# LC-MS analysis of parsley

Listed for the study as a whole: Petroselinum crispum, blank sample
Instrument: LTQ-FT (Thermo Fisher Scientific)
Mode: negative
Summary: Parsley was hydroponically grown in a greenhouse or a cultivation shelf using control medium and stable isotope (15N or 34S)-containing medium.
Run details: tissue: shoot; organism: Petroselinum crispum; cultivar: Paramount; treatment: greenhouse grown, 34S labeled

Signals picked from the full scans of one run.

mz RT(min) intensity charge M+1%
688.225 43.42 6.0e4 1 37
734.231 43.42 4.8e4 1 38
347.172 43.42 3.8e4 - -
377.182 43.42 2.5e4 - -
1027.403 43.45 6.9e4 1 48
825.211 43.45 3.2e4 1 34
1011.466 43.45 2.6e4 1 49
925.394 43.45 1.7e4 1 49
650.016 43.45 1.7e4 - -
855.388 43.45 1.6e4 1 52
545.188 43.48 6.9e4 1 23
383.135 43.48 6.8e4 1 13
889.372 43.48 6.2e4 1 55
1093.435 43.48 5.4e4 1 52
975.300 43.48 5.2e4 1 46
1179.364 43.48 4.2e4 1 57
341.125 43.48 4.0e4 1 15
1069.452 43.48 3.7e4 1 45
783.236 43.48 2.7e4 1 34
771.236 43.48 1.9e4 1 35
983.381 43.48 1.7e4 1 47
463.183 43.52 7.5e4 1 18
547.204 43.52 3.8e4 1 29
913.373 43.52 3.0e4 1 53
535.313 43.52 2.2e4 - -
395.193 43.52 2.2e4 - -
897.435 43.52 1.7e4 1 44
849.305 43.52 1.6e4 - -
977.258 43.56 5.4e4 1 43
433.209 43.56 3.4e4 1 17
349.187 43.56 2.4e4 1 24
335.172 43.56 1.7e4 - -
387.094 43.59 1.7e4 - -
989.331 43.63 4.2e4 1 48
711.178 43.63 3.6e4 1 29
443.193 43.63 3.1e4 - -
1059.321 43.63 2.5e4 1 50
429.214 43.63 1.7e4 - -
695.230 43.66 4.6e4 1 29
855.258 43.66 2.8e4 1 35
693.234 43.66 2.7e4 1 38
581.188 43.66 2.4e4 1 32
439.219 43.66 2.2e4 - -
973.393 43.66 2.0e4 1 50
613.920 43.66 1.7e4 - -
856.363 43.66 1.7e4 1 70
651.268 43.69 4.8e4 1 36
619.188 43.69 3.2e4 1 38
325.093 43.69 2.9e4 - -
863.320 43.69 1.9e4 1 41
485.225 43.69 1.9e4 1 30
639.157 43.73 4.8e4 1 29
901.300 43.73 4.1e4 1 42
931.346 43.73 3.8e4 1 46
991.347 43.73 3.8e4 1 43
357.082 43.73 2.9e4 1 13
413.146 43.73 2.2e4 1 25
649.235 43.73 1.9e4 1 27
717.277 43.73 1.7e4 1 30
397.208 43.77 8.4e4 1 14
935.413 43.77 3.0e4 1 54
827.225 43.77 1.9e4 1 53
565.215 43.77 1.7e4 - -
595.225 43.84 5.0e4 1 29
887.320 43.84 3.6e4 1 31
637.142 43.88 5.1e4 1 29
581.319 43.88 3.5e4 1 31
1017.440 43.88 2.6e4 1 48
1041.253 43.88 2.2e4 1 48
373.187 43.92 3.6e4 1 16
417.177 43.92 3.0e4 1 26
419.193 43.92 1.8e4 - -
647.220 43.95 4.4e4 1 21
572.236 43.95 3.5e4 1 30
503.141 43.95 1.7e4 1 28
567.266 43.99 5.9e4 1 23
893.294 43.99 4.2e4 1 42
727.303 43.99 3.7e4 1 33
711.345 43.99 3.2e4 1 34
725.268 43.99 2.7e4 1 34
521.261 43.99 2.2e4 1 21
377.182 43.99 1.8e4 - -
631.261 43.99 1.7e4 1 31
547.131 44.03 3.5e4 1 23
665.303 44.03 2.8e4 1 36
461.240 44.07 2.3e4 1 24
645.204 44.07 1.9e4 1 41
569.225 44.11 7.1e4 1 27
523.219 44.11 6.3e4 1 23
787.210 44.11 4.6e4 1 36
519.173 44.11 4.3e4 1 20
613.178 44.11 2.6e4 - -
625.308 44.11 2.1e4 1 31
429.214 44.11 2.0e4 - -
431.099 44.11 1.8e4 1 30
581.602 44.11 1.7e4 - -
465.235 44.11 1.6e4 - -
545.225 44.14 4.0e4 1 29
369.120 44.14 2.5e4 1 20
619.261 44.14 2.1e4 1 31
